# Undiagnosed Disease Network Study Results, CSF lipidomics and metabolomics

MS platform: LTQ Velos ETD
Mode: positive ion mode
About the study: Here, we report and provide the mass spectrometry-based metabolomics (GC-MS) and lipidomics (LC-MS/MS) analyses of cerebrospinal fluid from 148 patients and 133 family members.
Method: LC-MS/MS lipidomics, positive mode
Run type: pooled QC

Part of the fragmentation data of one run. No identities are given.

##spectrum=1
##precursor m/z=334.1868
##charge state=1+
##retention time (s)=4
97.0477 [271]
101.1184 [356]
111.1417 [182]
113.1470 [321]
115.1138 [251]
149.0384 [262]
169.1609 [333]
171.1568 [359]
316.1595 [342]
317.2168 [999]
END

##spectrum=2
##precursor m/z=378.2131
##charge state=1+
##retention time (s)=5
97.0835 [320]
99.0582 [198]
115.1265 [261]
123.0689 [185]
157.1473 [223]
248.1875 [172]
342.2439 [155]
343.1678 [226]
360.2064 [834]
361.2203 [999]
END

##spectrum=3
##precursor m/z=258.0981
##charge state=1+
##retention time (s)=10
99.9119 [25]
154.0222 [23]
195.1629 [37]
212.1223 [25]
213.2718 [41]
223.1992 [105]
226.0394 [53]
230.1380 [24]
240.2287 [223]
241.0988 [999]
END

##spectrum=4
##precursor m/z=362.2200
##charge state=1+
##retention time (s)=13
97.0462 [77]
99.0510 [101]
113.1103 [133]
123.0629 [60]
157.0482 [82]
285.0931 [52]
302.1455 [83]
327.1603 [104]
344.1579 [200]
345.2033 [999]
END

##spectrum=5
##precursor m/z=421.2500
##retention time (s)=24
333.1712 [162]
361.1544 [284]
363.2359 [186]
375.1456 [94]
377.2529 [84]
385.2106 [143]
386.1829 [84]
393.2384 [81]
403.2494 [999]
404.1866 [214]
END

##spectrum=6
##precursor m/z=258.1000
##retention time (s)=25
163.1717 [20]
198.0940 [33]
213.1761 [59]
217.0866 [22]
222.2632 [22]
223.1642 [94]
230.2749 [22]
240.2148 [142]
241.2052 [999]
END

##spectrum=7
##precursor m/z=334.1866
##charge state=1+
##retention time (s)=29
97.0630 [424]
99.0395 [238]
101.0358 [474]
113.0578 [367]
115.0965 [290]
169.0789 [317]
171.0865 [402]
299.1418 [214]
316.1920 [406]
317.1162 [999]
END

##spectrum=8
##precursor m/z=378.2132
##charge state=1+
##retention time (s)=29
96.9515 [360]
97.0648 [720]
99.0440 [999]
101.0590 [403]
137.0959 [436]
141.0917 [681]
264.3279 [313]
274.1560 [365]
360.1148 [638]
360.1753 [323]
END

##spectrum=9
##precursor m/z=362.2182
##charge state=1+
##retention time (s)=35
97.0530 [74]
99.0691 [109]
113.0266 [129]
141.0852 [73]
157.0703 [99]
285.1646 [90]
302.3309 [79]
327.1544 [224]
344.1741 [240]
345.1373 [999]
END

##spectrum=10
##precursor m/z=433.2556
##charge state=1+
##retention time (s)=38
275.2302 [172]
313.2365 [179]
320.9707 [356]
322.9621 [226]
373.1642 [336]
375.1389 [313]
389.2884 [249]
397.2991 [192]
415.1721 [924]
416.2101 [999]
END

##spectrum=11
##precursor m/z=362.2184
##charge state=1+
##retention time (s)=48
99.0354 [149]
101.1283 [79]
113.0984 [113]
115.1113 [73]
123.1237 [63]
157.1894 [69]
303.1536 [76]
327.2448 [138]
344.2033 [289]
345.1526 [999]
END

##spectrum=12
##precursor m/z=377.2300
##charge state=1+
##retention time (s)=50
289.2005 [197]
317.0733 [320]
319.2004 [346]
331.2174 [124]
333.1269 [178]
335.2320 [149]
341.2150 [108]
342.3041 [248]
359.2006 [999]
360.0938 [336]
END

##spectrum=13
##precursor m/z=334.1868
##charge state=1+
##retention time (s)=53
97.1345 [244]
101.0319 [350]
109.1271 [234]
113.1187 [218]
115.0642 [260]
149.0516 [239]
169.0883 [242]
171.1624 [311]
316.1405 [293]
317.1396 [999]
END

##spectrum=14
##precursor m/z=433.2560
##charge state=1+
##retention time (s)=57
141.0309 [161]
275.1700 [166]
285.2598 [146]
320.9203 [463]
322.8979 [239]
345.1626 [249]
373.1386 [244]
389.1107 [197]
415.1992 [999]
416.1880 [727]
END

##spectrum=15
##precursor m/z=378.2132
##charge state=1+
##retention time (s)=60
97.1056 [271]
99.0562 [247]
101.0950 [262]
113.0484 [193]
141.1187 [150]
157.0089 [228]
248.0176 [258]
343.1726 [300]
360.1866 [979]
361.1048 [999]
END

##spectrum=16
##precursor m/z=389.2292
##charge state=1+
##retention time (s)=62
290.9307 [107]
315.1357 [79]
328.9944 [343]
331.2395 [200]
345.1625 [209]
347.2604 [140]
353.1947 [71]
354.1644 [201]
371.2282 [999]
372.2672 [826]
END

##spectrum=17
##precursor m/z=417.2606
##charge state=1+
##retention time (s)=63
213.1319 [109]
227.0235 [99]
297.1331 [101]
319.2274 [139]
329.1802 [330]
357.0653 [339]
361.1868 [371]
399.2446 [999]
400.2097 [498]
400.9282 [240]
END

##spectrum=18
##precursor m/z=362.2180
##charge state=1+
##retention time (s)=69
97.0314 [79]
99.0216 [140]
113.0839 [126]
123.0314 [75]
157.1885 [145]
299.1539 [82]
302.1336 [98]
327.1673 [210]
344.1217 [220]
345.1036 [999]
END

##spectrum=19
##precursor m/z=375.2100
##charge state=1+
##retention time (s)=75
271.0771 [120]
287.0649 [174]
301.2288 [136]
315.2014 [344]
317.1753 [189]
319.0674 [500]
331.1318 [143]
339.1396 [154]
357.2230 [999]
358.2590 [690]
END

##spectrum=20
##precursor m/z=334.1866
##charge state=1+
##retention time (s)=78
97.0035 [362]
99.0498 [225]
100.9884 [332]
113.0957 [212]
115.1218 [368]
169.1583 [357]
171.0529 [422]
299.1784 [312]
316.1498 [277]
317.1173 [999]
END

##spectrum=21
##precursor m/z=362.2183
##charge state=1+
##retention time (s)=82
99.0470 [82]
101.1298 [63]
113.1078 [78]
123.1471 [112]
156.9967 [112]
298.9313 [69]
302.2224 [57]
327.1374 [172]
344.0601 [218]
345.1389 [999]
END

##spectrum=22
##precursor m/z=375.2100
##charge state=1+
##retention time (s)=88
270.2316 [84]
273.2133 [82]
301.1450 [90]
315.0904 [217]
316.9586 [248]
319.1463 [306]
340.2158 [112]
357.1656 [827]
358.1709 [287]
375.2101 [999]
END

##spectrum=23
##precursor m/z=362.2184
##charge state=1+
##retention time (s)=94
97.0619 [117]
99.0474 [135]
112.9419 [91]
115.1307 [89]
157.0845 [72]
285.0617 [92]
302.9964 [83]
327.2285 [198]
344.3707 [328]
345.1519 [999]
END

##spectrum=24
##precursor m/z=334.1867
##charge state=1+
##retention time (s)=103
97.0572 [393]
101.1189 [363]
111.0761 [268]
113.0590 [256]
115.0514 [251]
169.0873 [380]
171.1213 [399]
316.3203 [422]
317.1508 [999]
334.1884 [361]
END

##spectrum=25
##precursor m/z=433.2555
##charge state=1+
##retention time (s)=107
211.2692 [178]
320.9112 [368]
322.8959 [270]
344.9550 [189]
373.1102 [516]
375.1747 [205]
389.1468 [271]
397.2439 [223]
415.1364 [999]
416.2951 [808]
END

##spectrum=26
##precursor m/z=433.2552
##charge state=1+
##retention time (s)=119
320.8962 [327]
322.7974 [243]
359.1804 [145]
370.2990 [129]
373.0945 [224]
375.0769 [192]
389.2390 [189]
415.1041 [999]
416.1672 [776]
421.3738 [203]
END

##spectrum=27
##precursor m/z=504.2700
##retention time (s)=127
235.1373 [29]
279.1384 [23]
323.1931 [22]
441.2484 [116]
472.4195 [24]
487.2414 [999]
495.3862 [221]
END

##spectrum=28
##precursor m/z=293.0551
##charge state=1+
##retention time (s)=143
197.0727 [371]
215.0581 [999]
243.0451 [118]
260.9767 [973]
275.0111 [609]
END

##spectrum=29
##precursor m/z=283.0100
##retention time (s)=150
89.0268 [635]
133.0466 [882]
177.0658 [999]
195.0770 [197]
221.1032 [118]
239.1946 [125]
265.1882 [101]
END

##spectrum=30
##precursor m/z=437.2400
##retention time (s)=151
207.8173 [28]
273.9414 [56]
395.4592 [29]
414.8279 [38]
415.8805 [53]
419.7223 [31]
425.4724 [29]
428.4798 [999]
429.3918 [54]
431.0137 [76]
END

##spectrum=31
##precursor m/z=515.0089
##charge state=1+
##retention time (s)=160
104.9924 [328]
186.9958 [999]
268.9992 [468]
END

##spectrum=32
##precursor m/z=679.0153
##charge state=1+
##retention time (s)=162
104.9922 [115]
186.9958 [495]
268.9991 [999]
END

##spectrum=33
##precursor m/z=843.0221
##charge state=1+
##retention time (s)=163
514.9881 [148]
597.0457 [48]
678.0320 [73]
679.0442 [999]
761.0284 [398]
END

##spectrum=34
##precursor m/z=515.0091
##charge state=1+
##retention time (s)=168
104.9924 [327]
186.9959 [999]
268.9993 [456]
END

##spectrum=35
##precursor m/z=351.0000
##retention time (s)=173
171.1853 [149]
210.1271 [112]
218.2162 [133]
243.1831 [80]
268.9451 [999]
291.1344 [191]
293.1952 [137]
319.1455 [430]
332.2391 [90]
333.2002 [499]
END

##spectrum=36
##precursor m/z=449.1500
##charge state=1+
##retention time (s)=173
128.9539 [30]
260.9933 [121]
337.0249 [541]
393.0877 [999]
449.1480 [238]
END

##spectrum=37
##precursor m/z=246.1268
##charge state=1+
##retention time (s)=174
58.0863 [268]
161.0956 [76]
183.1630 [78]
202.1582 [90]
204.2418 [154]
211.1638 [137]
214.2399 [124]
218.1192 [169]
228.2814 [458]
229.1786 [999]
END

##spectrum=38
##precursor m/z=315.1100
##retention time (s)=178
187.1782 [449]
227.0366 [128]
255.0905 [578]
257.0422 [125]
269.2003 [488]
271.1566 [121]
279.1768 [210]
283.0268 [946]
297.1396 [999]
298.1753 [331]
END

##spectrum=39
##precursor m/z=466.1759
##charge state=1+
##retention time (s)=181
253.1357 [20]
449.1140 [999]
457.1375 [153]
457.8572 [23]
461.2538 [98]
END

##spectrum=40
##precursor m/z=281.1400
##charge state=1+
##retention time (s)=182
140.1437 [49]
148.0597 [57]
163.0949 [49]
188.0904 [122]
189.0967 [132]
205.1056 [162]
206.1118 [196]
220.1168 [450]
221.1228 [999]
249.1179 [79]
END

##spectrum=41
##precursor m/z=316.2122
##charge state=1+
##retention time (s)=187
102.0904 [290]
159.0913 [22]
176.1474 [138]
184.1637 [73]
216.1044 [999]
260.1625 [57]
298.1761 [35]
299.1293 [118]
END

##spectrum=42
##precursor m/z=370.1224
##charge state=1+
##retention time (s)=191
156.0740 [97]
294.1777 [166]
309.2451 [29]
311.3187 [406]
312.3068 [236]
322.1829 [999]
338.1013 [469]
351.2316 [43]
352.3930 [98]
353.2507 [483]
END

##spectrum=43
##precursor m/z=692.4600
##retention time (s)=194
221.1107 [78]
547.1823 [99]
591.2565 [345]
591.8980 [77]
620.5034 [510]
635.0112 [326]
649.5516 [772]
675.4478 [520]
680.8073 [79]
684.0388 [999]
END

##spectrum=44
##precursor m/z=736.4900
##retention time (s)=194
591.4808 [64]
635.2385 [354]
635.9919 [103]
664.2689 [243]
664.8934 [127]
679.0497 [129]
693.6441 [123]
718.3992 [88]
719.4870 [999]
728.1296 [500]
END

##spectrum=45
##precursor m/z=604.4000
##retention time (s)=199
503.1237 [238]
532.1518 [470]
532.7833 [201]
546.8964 [224]
555.7968 [114]
561.4750 [972]
587.3892 [500]
592.3337 [59]
595.8877 [999]
598.7221 [113]
END

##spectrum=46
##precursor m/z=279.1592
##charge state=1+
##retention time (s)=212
149.0386 [196]
195.1459 [43]
201.0489 [27]
205.0736 [999]
219.1608 [69]
221.2280 [39]
233.2069 [52]
243.3087 [49]
261.1936 [359]
262.2199 [30]
END

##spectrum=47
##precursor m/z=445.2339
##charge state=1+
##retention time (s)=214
271.1823 [69]
338.3385 [73]
385.1910 [127]
387.2430 [89]
399.2979 [82]
427.2070 [565]
428.3439 [490]
429.0932 [245]
436.7446 [999]
438.9430 [181]
END

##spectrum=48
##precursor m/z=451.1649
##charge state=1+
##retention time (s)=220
331.1331 [37]
387.1693 [537]
395.0471 [999]
395.6817 [29]
410.2006 [28]
433.1340 [460]
442.0380 [52]
END

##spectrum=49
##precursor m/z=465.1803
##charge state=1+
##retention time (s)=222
331.1693 [36]
377.1062 [32]
387.2169 [626]
409.1650 [575]
433.1940 [999]
END

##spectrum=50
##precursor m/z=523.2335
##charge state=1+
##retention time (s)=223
415.0567 [175]
415.8530 [52]
444.0542 [377]
444.9195 [53]
450.3463 [61]
458.7929 [999]
465.3074 [101]
505.3041 [87]
514.2515 [367]
514.8795 [367]
END

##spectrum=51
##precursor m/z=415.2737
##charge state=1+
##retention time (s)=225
117.0838 [990]
119.0362 [568]
133.0213 [230]
177.1708 [148]
295.0541 [144]
357.1320 [999]
397.2598 [425]
406.1665 [190]
406.7850 [246]
409.3397 [133]
END

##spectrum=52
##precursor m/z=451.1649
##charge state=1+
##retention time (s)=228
331.2785 [38]
377.1323 [22]
387.1850 [492]
395.1232 [999]
410.2975 [34]
433.1733 [509]
END

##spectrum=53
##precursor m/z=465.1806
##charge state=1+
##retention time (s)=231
331.1277 [38]
377.1716 [30]
387.1946 [655]
409.0726 [373]
433.1276 [999]
433.7487 [25]
END

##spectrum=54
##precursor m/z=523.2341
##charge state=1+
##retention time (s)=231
102.0677 [200]
124.0810 [113]
133.0863 [999]
168.9457 [62]
177.1128 [344]
309.7245 [76]
334.2269 [64]
383.9735 [67]
433.1516 [93]
451.3184 [62]
END

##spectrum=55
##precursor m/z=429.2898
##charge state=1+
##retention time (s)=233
117.0631 [999]
279.1729 [64]
341.1555 [59]
369.3572 [78]
371.2339 [944]
383.3125 [48]
393.2931 [74]
411.2108 [292]
412.2542 [97]
423.6747 [87]
END

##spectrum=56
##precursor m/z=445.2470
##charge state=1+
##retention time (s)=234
385.2136 [100]
387.2685 [152]
399.2749 [119]
404.0456 [245]
408.8415 [83]
427.3631 [639]
428.2370 [693]
429.0268 [375]
436.7916 [999]
438.6841 [169]
END

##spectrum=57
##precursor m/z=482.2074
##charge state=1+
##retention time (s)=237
183.1051 [86]
283.2495 [131]
420.1837 [248]
434.0847 [59]
440.1171 [59]
447.3636 [103]
464.4827 [211]
465.2426 [999]
473.1202 [113]
473.8932 [71]
END

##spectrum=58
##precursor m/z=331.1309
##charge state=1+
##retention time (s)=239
83.0540 [73]
101.0540 [33]
175.0145 [540]
181.0358 [56]
227.0403 [67]
231.0605 [316]
275.0733 [731]
301.0734 [24]
313.1693 [58]
331.1325 [999]
END

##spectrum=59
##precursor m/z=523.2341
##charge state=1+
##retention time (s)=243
458.8149 [75]
461.3229 [83]
463.3271 [123]
465.2455 [999]
505.3840 [147]
506.2373 [128]
511.9895 [63]
514.2783 [247]
514.9529 [370]
517.1121 [82]
END

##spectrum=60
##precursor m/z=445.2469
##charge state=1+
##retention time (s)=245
117.1506 [311]
386.3413 [97]
387.2521 [139]
422.0518 [105]
425.2633 [97]
427.2843 [434]
428.2273 [999]
429.2509 [340]
436.9589 [502]
438.5300 [97]
END
